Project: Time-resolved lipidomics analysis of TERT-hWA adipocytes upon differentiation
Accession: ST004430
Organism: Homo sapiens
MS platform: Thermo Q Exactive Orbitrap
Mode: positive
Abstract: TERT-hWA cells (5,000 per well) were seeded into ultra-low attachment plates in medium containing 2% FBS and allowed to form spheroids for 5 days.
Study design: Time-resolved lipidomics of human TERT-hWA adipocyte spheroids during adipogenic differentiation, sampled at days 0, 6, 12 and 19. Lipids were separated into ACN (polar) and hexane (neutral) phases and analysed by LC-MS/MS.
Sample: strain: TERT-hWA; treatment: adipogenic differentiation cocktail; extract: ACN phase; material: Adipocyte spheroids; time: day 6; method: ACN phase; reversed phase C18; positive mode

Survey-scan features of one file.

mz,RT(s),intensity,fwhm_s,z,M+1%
344.2073,461,2.7e4,19,-,-
330.3007,461,2.7e4,21,-,-
752.5234,464,5.5e4,19,-,-
462.1470,464,4.6e4,165,-,-
376.0603,466,9.4e4,928,-,-
604.4369,466,6.2e4,11,-,-
698.7921,466,5.6e4,363,-,-
307.1904,466,5.4e4,48,-,-
332.9159,466,5.3e4,256,-,-
886.7695,466,3.7e4,88,-,-
582.8632,466,3.4e4,109,-,-
495.8341,466,3.3e4,141,-,-
834.7665,466,3.1e4,85,-,-
283.1754,466,2.9e4,19,-,-
431.2382,466,2.9e4,27,-,-
319.2846,466,2.5e4,13,-,-
259.1523,466,2.5e4,43,-,-
828.8104,469,8.1e4,315,-,-
393.2878,469,4.1e4,98,-,-
439.8724,469,3.2e4,50,-,-
374.8394,469,2.9e4,21,-,-
436.4132,472,4.6e4,16,-,-
414.4313,472,4.3e4,11,-,-
283.1905,472,3.1e4,66,-,-
463.3193,474,8.7e4,48,1,33
492.8850,474,2.9e4,21,-,-
499.3191,477,1.3e5,35,1,40
852.5610,477,8.4e4,11,-,-
448.4366,477,4.6e4,29,-,-
344.2071,480,3.2e4,16,-,-
702.5372,480,3.2e4,48,-,-
330.2282,480,3.1e4,29,-,-
257.0998,480,2.9e4,27,-,-
352.2481,482,3.0e4,19,-,-
317.1364,482,2.9e4,43,-,-
311.1846,482,2.7e4,21,-,-
379.2528,482,2.6e4,21,-,-
309.1679,482,2.5e4,13,-,-
309.1312,485,2.8e4,19,-,-
546.8319,488,1.2e5,379,-,-
682.8068,488,8.2e4,309,-,-
640.8343,488,7.4e4,347,-,-
906.8269,488,5.8e4,253,-,-
844.7947,488,3.6e4,152,-,-
787.8417,488,2.8e4,21,-,-
674.7758,488,2.8e4,21,-,-
752.7914,490,4.7e4,210,-,-
820.7787,490,3.7e4,24,-,-
777.8132,490,3.4e4,80,-,-
284.2224,490,2.8e4,16,-,-
537.3563,493,1.1e5,21,-,-
728.5234,493,6.5e4,56,-,-
538.8002,493,3.8e4,264,-,-
271.2271,493,3.2e4,125,-,-
804.5543,496,1.5e5,24,1,49
734.4977,496,1.1e5,19,1,45
760.5135,496,3.3e4,13,-,-
830.8088,496,3.3e4,27,-,-
393.3394,498,7.1e4,21,-,-
641.8381,498,5.4e4,325,-,-
974.8146,498,3.3e4,90,-,-
536.8789,498,3.0e4,29,-,-
330.3006,498,2.8e4,21,-,-
330.1915,498,2.7e4,29,-,-
483.2916,501,5.2e4,21,-,-
475.3790,501,4.9e4,34,-,-
766.7790,501,4.9e4,224,-,-
445.3359,501,4.3e4,16,-,-
964.7860,501,3.7e4,85,-,-
252.1810,501,3.2e4,109,-,-
381.3417,501,3.0e4,56,-,-
626.8452,503,7.3e4,304,-,-
271.0330,503,6.1e4,382,-,-
497.3611,503,6.1e4,37,-,-
301.9005,503,5.7e4,352,-,-
499.9051,503,5.5e4,331,-,-
400.9034,503,4.5e4,221,-,-
295.2268,503,3.9e4,224,-,-
385.8734,503,3.8e4,336,-,-
371.1015,503,3.6e4,16,-,-
497.2588,503,2.8e4,32,-,-
257.1366,506,3.2e4,82,-,-
327.3818,506,3.0e4,37,-,-
308.2072,506,2.9e4,80,-,-
830.5761,509,1.1e5,13,-,-
852.5602,509,1.0e5,11,-,-
288.9556,509,3.6e4,21,-,-
576.4661,511,1.2e5,13,-,-
309.2836,511,3.2e4,48,-,-
265.1432,511,2.9e4,21,-,-
724.5074,514,1.0e5,21,1,47
569.3853,514,6.3e4,13,-,-
679.4499,514,6.0e4,16,-,-
801.5993,514,3.5e4,13,-,-
726.5053,517,1.6e5,26,1,45
310.9131,517,4.9e4,312,-,-
803.5424,519,5.0e4,77,-,-
548.5252,519,3.9e4,11,-,-
400.2335,519,3.6e4,152,-,-
325.1997,519,3.3e4,107,-,-
